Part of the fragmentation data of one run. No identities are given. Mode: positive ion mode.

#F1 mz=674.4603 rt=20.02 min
strong (above 50% of base peak):
323.184; 267.121; 415.173
medium (10-50%):
471.236; 527.298; 433.184; 324.187; 528.303; 472.238; 416.177; 268.125; 434.187
weak (below 10%):
259.168; 489.245; 379.247; 583.359; 219.174; 260.172; 490.246

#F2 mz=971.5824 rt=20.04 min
strong (above 50% of base peak):
971.578; 897.508
medium (10-50%):
898.512; 938.585; 467.203; 915.518; 939.587; 859.452; 916.522; 858.446; 969.687
weak (below 10%):
819.507; 857.442; 896.501; 860.454; 468.209; 899.512; 337.271; 679.411; 677.380; 694.366; 734.428; 869.514; 198.973; 953.574; 954.567; 914.506; 937.586; 733.425; 940.591; 913.498; 255.798; 693.396; 369.206; 443.236; 156.017

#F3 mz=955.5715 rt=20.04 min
strong (above 50% of base peak):
955.573
medium (10-50%):
899.523; 900.529; 467.203
weak (below 10%):
953.561; 898.514; 819.507; 901.535; 468.206; 198.974; 900.706; 843.464; 215.128

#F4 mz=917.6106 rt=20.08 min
strong (above 50% of base peak):
415.173; 259.168; 471.235; 527.298
medium (10-50%):
563.225; 260.171; 416.177; 528.302; 472.238; 619.287; 675.348; 731.412; 564.228; 467.203
weak (below 10%):
620.288; 732.414; 676.355; 219.174; 583.363; 581.232; 149.060; 679.414; 582.239; 83.049; 267.121; 203.106; 639.420; 584.362; 261.175; 198.973

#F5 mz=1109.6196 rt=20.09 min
strong (above 50% of base peak):
1109.618; 939.592; 940.595
medium (10-50%):
831.396; 467.205
weak (below 10%):
941.597; 832.395; 857.410; 1107.610; 938.582; 468.206; 858.414

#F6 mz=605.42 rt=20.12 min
strong (above 50% of base peak):
605.420; 547.268
medium (10-50%):
467.204
weak (below 10%):
468.205; 575.264; 469.203; 459.217; 513.333; 579.293; 519.239

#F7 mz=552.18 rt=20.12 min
strong (above 50% of base peak):
467.203
medium (10-50%):
468.206; 550.626; 355.078
weak (below 10%):
469.204; 509.313; 311.089; 107.967; 510.316; 243.941; 550.381; 198.964

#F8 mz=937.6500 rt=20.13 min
strong (above 50% of base peak):
416.176; 415.172; 528.302; 471.235; 472.238; 527.298
medium (10-50%):
564.229; 529.305; 620.295; 676.349; 582.238; 473.242; 417.181; 563.226; 732.414; 583.243; 675.352; 219.174; 581.236; 584.366; 619.289
weak (below 10%):
621.296; 565.230; 641.433; 677.360; 733.422; 731.418; 640.427; 661.411; 639.415; 536.801; 313.691; 452.193; 583.351; 640.315; 788.490

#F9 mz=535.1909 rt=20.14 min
strong (above 50% of base peak):
467.203
medium (10-50%):
468.206; 355.078
weak (below 10%):
73.029; 299.060; 107.967; 311.088; 469.203; 89.060; 133.086; 226.950; 158.964; 356.082; 300.884

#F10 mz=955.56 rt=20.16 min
strong (above 50% of base peak):
955.574
medium (10-50%):
899.524; 900.527; 467.203
weak (below 10%):
953.569; 898.516; 311.292; 92.039; 901.532; 733.428; 897.508; 819.509; 843.457; 198.974

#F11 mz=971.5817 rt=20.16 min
strong (above 50% of base peak):
971.579; 897.508
medium (10-50%):
898.514; 938.583; 467.203; 915.520; 939.584; 858.451; 859.457; 916.522; 896.501
weak (below 10%):
899.516; 857.443; 468.205; 860.467; 869.510; 953.571; 819.507; 734.434; 969.553; 259.168; 733.423; 694.360; 954.576; 677.368; 914.507; 703.423; 337.271; 226.951; 870.513; 913.509; 829.444; 467.267; 693.365; 735.422; 629.274

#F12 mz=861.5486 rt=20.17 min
strong (above 50% of base peak):
415.173; 471.236; 527.298
medium (10-50%):
563.226; 416.176; 472.239; 528.302; 619.287; 467.202; 675.349
weak (below 10%):
731.411; 564.229; 259.168; 676.353; 163.111; 793.491; 732.419; 620.288; 219.173; 83.050; 149.060; 583.363; 267.122; 468.207; 198.974

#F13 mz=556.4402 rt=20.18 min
strong (above 50% of base peak):
89.060; 133.086
medium (10-50%):
177.111; 71.086; 85.101; 57.070
weak (below 10%):
117.091; 257.247; 97.101; 73.065; 515.261; 130.086; 99.117; 87.044; 111.117; 107.967; 169.194; 107.070; 134.089; 90.063; 371.225; 113.132; 221.137; 213.221; 471.233; 226.951; 301.272; 216.922; 112.087; 69.070; 83.086; 405.203; 69.045

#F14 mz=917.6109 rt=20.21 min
strong (above 50% of base peak):
415.173; 259.168; 471.236; 527.298
medium (10-50%):
563.225; 416.177; 260.172; 528.302; 472.239; 619.287; 675.350; 731.412
weak (below 10%):
564.228; 467.203; 732.414; 620.290; 219.173; 676.352; 583.362; 581.237; 203.106; 149.060; 261.174; 787.475; 83.049; 163.111; 639.423

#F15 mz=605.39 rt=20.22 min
strong (above 50% of base peak):
547.268
weak (below 10%):
467.203; 468.204; 513.333; 469.204; 459.214; 579.294; 575.265; 519.241

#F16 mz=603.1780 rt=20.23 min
strong (above 50% of base peak):
467.203; 601.350
medium (10-50%):
468.206; 355.078
weak (below 10%):
89.060; 226.950; 109.101; 311.088; 133.085; 243.940; 95.085; 407.843; 107.967; 469.200

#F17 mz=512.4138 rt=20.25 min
strong (above 50% of base peak):
89.060; 133.086
medium (10-50%):
177.111; 71.086; 85.101; 57.071; 469.204; 470.205
weak (below 10%):
471.236; 327.200; 117.091; 99.117; 107.967; 130.086; 73.065; 257.246; 97.101; 134.089; 213.220; 111.117; 239.149; 107.070; 113.133; 90.063; 169.195; 87.044; 301.273; 59.061; 495.387; 455.347; 173.078; 357.077; 283.174; 83.086; 158.964; 178.115

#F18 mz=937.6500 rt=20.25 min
strong (above 50% of base peak):
415.173; 528.302; 416.176; 472.239; 527.297; 471.235
medium (10-50%):
564.228; 529.302; 563.226; 582.238; 620.288; 676.351; 473.242; 417.180; 732.413; 581.241; 584.357; 565.231; 219.174; 583.242; 733.419; 640.424
weak (below 10%):
677.352; 619.286; 675.352; 641.432; 661.404; 220.177; 621.293; 638.311; 678.364; 585.368; 639.422; 409.350; 467.205; 167.964

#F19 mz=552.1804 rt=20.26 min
strong (above 50% of base peak):
467.203
medium (10-50%):
468.206; 550.626; 355.078
weak (below 10%):
469.204; 509.313; 311.088; 107.967; 510.316; 483.180; 550.383

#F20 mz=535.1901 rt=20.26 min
strong (above 50% of base peak):
467.203
medium (10-50%):
468.206; 355.078
weak (below 10%):
299.061; 73.029; 311.088; 469.205; 89.060; 533.360; 107.967; 356.081; 133.085

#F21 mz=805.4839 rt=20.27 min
strong (above 50% of base peak):
415.173; 467.203; 471.235; 527.298
medium (10-50%):
416.177; 563.224; 528.302; 472.239; 198.974; 619.287; 675.352
weak (below 10%):
149.059; 163.111; 805.486; 83.049; 731.416; 617.549; 468.206; 564.229; 267.121; 620.292; 226.951; 219.174; 732.414; 205.122; 676.357; 243.941

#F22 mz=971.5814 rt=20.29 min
strong (above 50% of base peak):
971.580; 897.508
medium (10-50%):
898.512; 938.584; 915.518; 939.586; 467.204; 916.522; 859.457; 858.446; 857.441
weak (below 10%):
896.500; 899.519; 860.457; 969.552; 953.573; 869.506; 734.430; 914.513; 677.380; 468.208; 259.168; 819.508; 733.431; 369.202; 694.366; 954.576; 917.519; 870.516; 443.241; 703.419; 927.600; 704.417; 829.445; 913.507; 693.377

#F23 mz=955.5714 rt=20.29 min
strong (above 50% of base peak):
955.575
medium (10-50%):
899.524; 900.526
weak (below 10%):
467.204; 953.569; 898.510; 843.464; 901.523; 311.293; 733.428; 897.511

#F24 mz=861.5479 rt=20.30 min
strong (above 50% of base peak):
415.173; 471.236; 527.298
medium (10-50%):
563.225; 528.302; 416.177; 472.239; 619.287; 675.349; 731.411
weak (below 10%):
564.229; 467.203; 163.111; 732.414; 620.291; 676.352; 259.168; 149.059; 83.049; 219.173; 583.363; 267.121; 205.121; 581.235; 793.493

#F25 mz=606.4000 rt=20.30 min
strong (above 50% of base peak):
547.268
medium (10-50%):
606.399; 548.273; 513.331
weak (below 10%):
467.205; 499.313; 468.208; 514.339; 579.296; 469.206

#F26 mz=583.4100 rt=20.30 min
strong (above 50% of base peak):
109.101
medium (10-50%):
226.950; 203.142; 133.064; 581.277; 127.111; 243.941
weak (below 10%):
110.104; 158.963; 107.967; 157.101; 209.132; 119.085; 327.194; 145.101; 221.153; 95.086; 90.977; 69.070; 67.055; 137.096; 185.132; 191.142; 171.116; 197.132; 437.306; 139.111; 169.101; 215.142; 121.101; 219.173; 107.085; 204.145; 159.117; 147.116; 183.116

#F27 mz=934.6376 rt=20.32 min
strong (above 50% of base peak):
415.173; 527.298; 471.235
medium (10-50%):
563.225; 619.288; 581.235; 528.302; 675.349; 731.412; 472.239; 416.176; 259.168; 564.228; 583.360; 620.292; 219.174; 732.413
weak (below 10%):
676.353; 582.240; 639.424; 637.298; 584.368; 640.429; 260.172; 149.059; 638.300; 787.476

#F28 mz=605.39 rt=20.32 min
strong (above 50% of base peak):
605.394; 547.268
medium (10-50%):
467.203; 513.332; 468.206
weak (below 10%):
499.314; 514.337; 469.201; 355.078; 500.317; 95.086; 83.086; 575.262; 470.206

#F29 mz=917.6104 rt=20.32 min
strong (above 50% of base peak):
415.173; 259.168; 471.236; 527.298
medium (10-50%):
563.225; 416.177; 528.302; 260.171; 472.239; 619.288; 675.349; 731.412; 564.228
weak (below 10%):
583.360; 219.173; 676.355; 620.292; 732.413; 581.237; 467.203; 203.106; 261.175; 639.425; 149.059; 163.111; 83.049; 787.470; 584.363; 582.239; 788.475; 205.122

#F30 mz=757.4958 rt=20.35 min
strong (above 50% of base peak):
195.002
medium (10-50%):
467.203; 563.501
weak (below 10%):
468.206; 89.060; 564.503; 755.598; 585.481; 133.086; 196.006; 469.204; 85.101; 757.493; 71.086

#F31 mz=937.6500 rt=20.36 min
strong (above 50% of base peak):
528.301; 416.177; 415.172; 472.239; 471.235; 527.299
medium (10-50%):
564.229; 529.305; 732.412; 676.358; 417.176; 620.289; 563.228; 581.238; 582.240; 733.424; 565.232; 473.244
weak (below 10%):
219.173; 619.289; 584.368; 675.351; 621.291; 640.426; 677.354; 530.311; 731.405; 474.249; 498.707; 508.260; 527.641; 90.909; 74.063; 72.088

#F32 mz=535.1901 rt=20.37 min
strong (above 50% of base peak):
467.203
medium (10-50%):
468.206; 355.078
weak (below 10%):
73.029; 299.060; 89.060; 311.088; 469.203; 133.085

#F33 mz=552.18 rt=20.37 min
strong (above 50% of base peak):
467.203
medium (10-50%):
468.206; 550.626; 355.078
weak (below 10%):
469.204; 509.315; 311.088; 279.267; 107.967; 510.318; 483.177

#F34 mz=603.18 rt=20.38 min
strong (above 50% of base peak):
467.203
medium (10-50%):
468.206; 355.078
weak (below 10%):
601.452; 266.171; 601.352; 469.203; 198.965; 311.088; 109.101; 226.949

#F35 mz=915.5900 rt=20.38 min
strong (above 50% of base peak):
259.168
medium (10-50%):
415.173; 260.171; 471.236; 527.298
weak (below 10%):
563.225; 467.203; 203.106; 619.286; 675.350; 731.413

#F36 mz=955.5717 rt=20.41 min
strong (above 50% of base peak):
955.575
medium (10-50%):
899.524; 900.527
weak (below 10%):
953.565; 467.204; 898.512; 92.047; 733.427; 901.523

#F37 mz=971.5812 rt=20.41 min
strong (above 50% of base peak):
971.581
medium (10-50%):
897.508; 898.512; 915.519; 938.585; 916.522; 939.586; 859.455; 467.201; 858.444; 857.442
weak (below 10%):
896.505; 969.556; 860.449; 914.503; 953.570; 734.432; 869.508; 899.519; 694.366; 703.413; 819.508; 733.427; 259.169; 677.388; 928.585; 829.446; 369.203; 704.424; 870.516; 897.691; 468.207; 954.575; 895.497; 681.368; 756.039

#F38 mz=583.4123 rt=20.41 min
strong (above 50% of base peak):
109.101
medium (10-50%):
133.064; 203.142; 127.111; 226.951
weak (below 10%):
581.275; 110.104; 243.940; 157.101; 209.131; 119.085; 221.153; 145.100; 137.096; 158.963; 69.070; 67.055; 197.132; 95.086; 191.142; 204.146; 139.111; 147.117; 211.147; 185.132; 107.086; 169.100; 171.116; 107.967; 217.158; 223.147; 159.116; 195.116; 183.116; 93.070; 327.195

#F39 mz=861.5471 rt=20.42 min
strong (above 50% of base peak):
415.173; 471.236; 527.298
medium (10-50%):
563.226; 416.177; 528.302; 472.239; 619.288; 259.168
weak (below 10%):
731.410; 675.349; 467.203; 564.229; 149.059; 620.292; 163.111; 219.174; 583.361; 732.417; 83.049; 267.121; 676.349; 793.491; 468.206; 581.239; 260.172; 205.121

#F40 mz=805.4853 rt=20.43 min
strong (above 50% of base peak):
415.173; 467.203; 471.235; 527.298
medium (10-50%):
563.225; 416.177; 528.301; 472.238; 198.973; 619.287; 163.111
weak (below 10%):
564.229; 731.414; 149.059; 83.049; 675.348; 805.482; 226.951; 617.546; 620.289; 468.209; 676.350; 243.940; 267.121; 732.415; 219.172

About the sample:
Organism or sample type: Nostoc punctiforme
MS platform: Q Exactive
Preparation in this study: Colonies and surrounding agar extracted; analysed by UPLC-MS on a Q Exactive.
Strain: ATCC 29133 (PCC 73102)
Genotype: wild type
Extract: colony and surrounding agar
Project: Nostoc punctiforme ATCC 29133
MassIVE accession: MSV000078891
